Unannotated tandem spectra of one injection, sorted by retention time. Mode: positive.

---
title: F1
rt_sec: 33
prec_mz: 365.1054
mz: [120.082, 128.046, 131.953, 145.005, 146.060, 184.035, 203.048, 305.073, 315.040, 365.106]
height: [8.5, 5.1, 5.4, 5.0, 5.3, 5.9, 11.8, 5.0, 5.4, 100.0]

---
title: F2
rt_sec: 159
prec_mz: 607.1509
mz: [115.088, 136.080, 146.069, 226.026, 300.991, 301.073, 302.075, 303.075, 329.068, 374.167]
height: [3.4, 4.2, 5.0, 4.5, 4.0, 100.0, 14.9, 12.4, 12.5, 3.4]

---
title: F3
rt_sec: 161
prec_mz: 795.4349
mz: [168.063, 195.113, 213.124, 310.182, 407.227, 408.229, 504.276, 505.280, 601.339, 602.333]
height: [15.0, 32.2, 33.9, 32.0, 100.0, 24.2, 20.9, 22.0, 37.6, 21.8]

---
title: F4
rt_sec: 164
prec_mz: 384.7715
mz: [96.092, 101.863, 102.091, 123.116, 128.110, 145.053, 202.108, 203.114, 284.187, 302.196]
height: [9.4, 9.5, 100.0, 34.5, 19.2, 16.4, 55.9, 9.9, 18.9, 14.6]

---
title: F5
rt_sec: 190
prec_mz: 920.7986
mz: [169.133, 231.103, 319.170, 372.677, 503.232, 503.750, 504.245, 748.311, 769.756, 789.981]
height: [100.0, 69.0, 80.6, 67.4, 78.3, 86.0, 85.3, 58.9, 66.7, 61.2]

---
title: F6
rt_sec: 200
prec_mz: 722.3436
mz: [156.078, 157.097, 183.149, 201.103, 201.122, 211.144, 215.140, 243.136, 280.165, 298.176]
height: [88.1, 20.0, 100.0, 30.8, 18.5, 48.1, 59.3, 22.3, 21.7, 30.2]

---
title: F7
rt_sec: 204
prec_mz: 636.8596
mz: [110.070, 181.093, 183.150, 252.110, 294.179, 363.705, 420.232, 420.729, 448.230, 588.352]
height: [96.0, 60.6, 70.4, 55.9, 83.1, 54.0, 100.0, 65.5, 56.4, 57.9]

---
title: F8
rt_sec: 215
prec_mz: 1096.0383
mz: [111.926, 183.149, 204.090, 211.147, 228.171, 229.174, 327.236, 328.247, 711.393, 837.816]
height: [8.7, 24.1, 13.1, 23.3, 100.0, 12.5, 11.9, 16.0, 9.6, 10.3]

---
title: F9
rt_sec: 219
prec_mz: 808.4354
mz: [110.072, 119.082, 136.075, 169.133, 183.148, 280.165, 365.205, 448.229, 513.794, 691.349]
height: [61.5, 50.2, 100.0, 97.6, 47.8, 60.7, 47.6, 60.7, 49.2, 92.5]

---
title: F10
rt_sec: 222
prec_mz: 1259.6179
mz: [138.057, 169.135, 204.085, 229.156, 366.139, 643.310, 955.779, 1055.313, 1141.154, 1259.618]
height: [27.4, 18.8, 62.8, 41.9, 29.9, 15.2, 14.2, 14.2, 18.2, 100.0]

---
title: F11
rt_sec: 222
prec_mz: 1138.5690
mz: [86.097, 101.092, 183.146, 189.124, 261.160, 286.177, 287.178, 386.251, 520.695, 1119.800]
height: [16.1, 14.8, 17.0, 18.9, 18.7, 100.0, 14.1, 20.9, 15.2, 15.6]

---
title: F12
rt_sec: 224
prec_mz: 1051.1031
mz: [86.098, 129.101, 183.150, 184.151, 204.087, 211.144, 228.172, 286.176, 287.180, 1051.103]
height: [16.4, 16.0, 60.3, 20.2, 16.1, 69.7, 43.7, 100.0, 25.4, 32.7]

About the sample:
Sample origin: Homo sapiens
Instrument: maXis
Study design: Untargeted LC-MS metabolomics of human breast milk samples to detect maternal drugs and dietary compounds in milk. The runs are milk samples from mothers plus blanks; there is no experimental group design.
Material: breast milk
Method: RPLC positive mode, maXis impact HD
Dataset: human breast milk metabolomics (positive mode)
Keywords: breast milk, prenatal, drugs
Repository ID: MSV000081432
